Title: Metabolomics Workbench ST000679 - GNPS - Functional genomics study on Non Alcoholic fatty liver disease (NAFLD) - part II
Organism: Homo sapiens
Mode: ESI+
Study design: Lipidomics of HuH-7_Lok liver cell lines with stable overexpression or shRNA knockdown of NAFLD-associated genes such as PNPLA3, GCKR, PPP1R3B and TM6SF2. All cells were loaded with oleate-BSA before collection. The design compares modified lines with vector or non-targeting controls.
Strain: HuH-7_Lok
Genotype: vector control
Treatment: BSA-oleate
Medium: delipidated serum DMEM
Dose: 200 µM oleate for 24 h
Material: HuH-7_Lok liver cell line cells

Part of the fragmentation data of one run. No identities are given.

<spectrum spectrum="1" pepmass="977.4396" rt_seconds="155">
<mz>638.3059 659.2841 660.2896 977.4350</mz>
<i>2 100 12 70</i>
</spectrum>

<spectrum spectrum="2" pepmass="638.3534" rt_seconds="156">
<mz>337.0243 338.0290 393.0868 394.0905 469.1174 470.1212 525.1805 526.1841 581.2436 582.2465 621.3110</mz>
<i>9 5 8 7 3 6 12 31 22 100 2</i>
</spectrum>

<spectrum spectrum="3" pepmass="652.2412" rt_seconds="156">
<mz>184.0730 321.2027 511.3626 523.1679 579.2158 579.2339 582.2421 635.2889 635.3534 637.3027 644.3333</mz>
<i>9 3 3 8 6 5 6 100 7 12 6</i>
</spectrum>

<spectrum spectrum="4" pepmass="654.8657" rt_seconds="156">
<mz>337.0240 393.0871 469.1180 525.1807 526.1840 581.2428 582.2471 637.3052 638.3100</mz>
<i>7 7 4 20 7 62 28 100 90</i>
</spectrum>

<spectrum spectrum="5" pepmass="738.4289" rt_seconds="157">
<mz>102.0911 102.1283 525.1833 581.2441 637.3021 659.2967</mz>
<i>9 58 5 28 100 7</i>
</spectrum>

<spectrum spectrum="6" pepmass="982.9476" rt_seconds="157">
<mz>581.2463 637.3065 638.3093 654.3341 675.2644 676.2664 982.9478</mz>
<i>12 92 8 20 100 8 39</i>
</spectrum>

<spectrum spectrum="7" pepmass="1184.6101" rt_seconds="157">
<mz>119.0869 397.2015 411.1841 531.2753 548.2989 637.3084 1184.6066</mz>
<i>2 5 2 100 13 4 44</i>
</spectrum>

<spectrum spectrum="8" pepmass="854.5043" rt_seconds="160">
<mz>581.2426 637.3044 638.3089 654.3296 655.3349 735.2751 836.5118</mz>
<i>12 100 4 58 2 3 3</i>
</spectrum>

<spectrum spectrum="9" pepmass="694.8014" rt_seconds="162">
<mz>59.0629 525.1800 579.5316 581.2397 637.3074 654.3235 656.2787 658.2491 659.3002 679.2040 686.2898 693.1375 693.1766 694.8043</mz>
<i>37 12 70 41 94 3 36 3 3 3 48 3 3 100</i>
</spectrum>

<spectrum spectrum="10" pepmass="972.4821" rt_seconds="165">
<mz>581.2427 637.3051 638.3097 654.3287 655.3391 972.4819</mz>
<i>12 100 8 30 3 27</i>
</spectrum>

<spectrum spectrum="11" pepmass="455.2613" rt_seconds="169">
<mz>321.2097 395.2485 409.3478</mz>
<i>100 24 2</i>
</spectrum>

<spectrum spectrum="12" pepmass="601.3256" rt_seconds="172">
<mz>71.0614 133.0842 301.1230 323.1480 415.2533 416.2524 481.2224 541.2686 541.3402 583.2764 583.3429 584.4411 592.9510 601.3254</mz>
<i>21 1 3 3 3 2 3 3 3 4 1 1 1 100</i>
</spectrum>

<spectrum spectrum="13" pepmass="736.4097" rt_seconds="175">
<mz>100.1138 184.0738 305.2543 378.0753 379.2841 380.2844 523.2653 551.5091 676.2408 676.2885 718.5312 719.4792</mz>
<i>8 3 6 2 94 100 3 3 3 3 7 2</i>
</spectrum>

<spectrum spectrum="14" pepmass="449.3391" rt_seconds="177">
<mz>59.0624 171.1411 320.1419 366.2231 386.3478 389.2199 414.3263 414.3427 432.3079 449.3353</mz>
<i>57 1 1 1 7 3 1 5 4 100</i>
</spectrum>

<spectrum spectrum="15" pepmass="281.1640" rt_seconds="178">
<mz>121.0279 122.0309 149.0236 150.0254 151.0277 205.0873 206.0907 207.0933 281.1632</mz>
<i>4 3 60 91 100 4 9 19 24</i>
</spectrum>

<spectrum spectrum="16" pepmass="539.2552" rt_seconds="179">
<mz>107.0497 131.0910 144.0586 159.0783 175.0132 175.0286 253.1229 261.1284 401.2665 479.2708 483.1821 483.2076 498.2093 539.2596</mz>
<i>3 4 3 20 6 3 4 5 3 5 3 8 3 100</i>
</spectrum>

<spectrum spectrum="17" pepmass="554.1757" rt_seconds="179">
<mz>133.0884 207.0301 223.0602 266.9946 281.0524 327.2072 355.0721 371.1010 419.1827 420.1842 537.1393 537.4344 552.5015 554.1763</mz>
<i>10 8 23 17 13 7 76 100 14 18 7 76 14 28</i>
</spectrum>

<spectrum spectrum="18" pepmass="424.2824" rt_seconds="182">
<mz>222.1234 237.1485 239.1434 265.1408 266.1503 323.2125 323.2278 378.2836 389.3229 406.3282 407.3400 407.3503 422.2742 424.2857</mz>
<i>5 26 6 3 11 3 4 4 3 3 6 6 3 100</i>
</spectrum>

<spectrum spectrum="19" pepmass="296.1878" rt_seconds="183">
<mz>121.0282 149.0229 205.0857 279.1588</mz>
<i>3 100 21 23</i>
</spectrum>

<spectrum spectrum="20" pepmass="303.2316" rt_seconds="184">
<mz>59.0638 102.1345 131.0934 133.0621 138.9729 145.0665 145.0996 159.0801 181.0102 201.1195 220.9671 268.2053 286.1592 303.2333</mz>
<i>7 5 3 3 2 2 2 5 3 4 5 5 1 100</i>
</spectrum>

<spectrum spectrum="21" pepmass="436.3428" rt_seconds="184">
<mz>149.0226 217.0607 261.0460 309.2349 365.3255 377.1278 383.3254 391.2843 401.3374 401.3734 419.3001 419.3393 419.3566 436.3378</mz>
<i>39 11 28 13 12 32 61 44 90 16 20 31 55 100</i>
</spectrum>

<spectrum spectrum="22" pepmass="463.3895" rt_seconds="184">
<mz>59.0612 148.0652 325.9934 341.0113 341.0326 342.0160 342.0356 403.3240 422.3125 430.0886 445.3846 446.1133 446.1331 463.3847</mz>
<i>21 2 3 10 8 11 2 7 27 18 21 3 13 100</i>
</spectrum>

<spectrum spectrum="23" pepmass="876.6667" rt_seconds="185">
<mz>184.0735 575.5057 576.5262 577.5197 603.5258 693.4673 858.5339 858.5829 858.6257 859.4951 859.6453 873.8423</mz>
<i>19 4 5 100 45 4 11 16 7 4 16 6</i>
</spectrum>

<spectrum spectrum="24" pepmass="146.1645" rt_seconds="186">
<mz>55.0568 58.0673 72.0823 75.0932 84.0810 104.9951 112.1116 129.1380 146.1642</mz>
<i>2 7 92 5 18 3 32 23 100</i>
</spectrum>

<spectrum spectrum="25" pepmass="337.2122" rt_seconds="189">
<mz>59.0624 337.2127</mz>
<i>100 70</i>
</spectrum>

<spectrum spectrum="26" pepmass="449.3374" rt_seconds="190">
<mz>59.0631 104.9914 171.1539 307.2462 315.2204 317.0526 366.2123 367.2805 367.3198 389.2177 389.2567 449.3387</mz>
<i>32 7 3 5 3 2 2 68 2 4 25 100</i>
</spectrum>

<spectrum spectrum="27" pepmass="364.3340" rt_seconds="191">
<mz>86.1051 149.0246 253.2598 254.2638 255.2610 273.2596 323.2234 327.2830 328.2941 329.2692 329.2940 346.3010 347.1561 347.3052</mz>
<i>3 9 12 8 14 4 86 8 3 2 100 3 3 68</i>
</spectrum>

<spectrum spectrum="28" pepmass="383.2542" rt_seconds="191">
<mz>157.1016 291.2628 301.1410 323.2240 324.2344 365.3175 383.2527</mz>
<i>2 3 27 100 3 8 72</i>
</spectrum>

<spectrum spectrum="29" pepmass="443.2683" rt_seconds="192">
<mz>309.2093 323.2238 324.2232 341.2322 383.2447 383.2870 443.2629</mz>
<i>52 100 3 4 27 2 66</i>
</spectrum>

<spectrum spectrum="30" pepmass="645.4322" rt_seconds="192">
<mz>177.0893 301.0749 301.1384 307.2435 367.2814 585.3836 585.4232 645.4404</mz>
<i>3 4 100 2 12 3 3 57</i>
</spectrum>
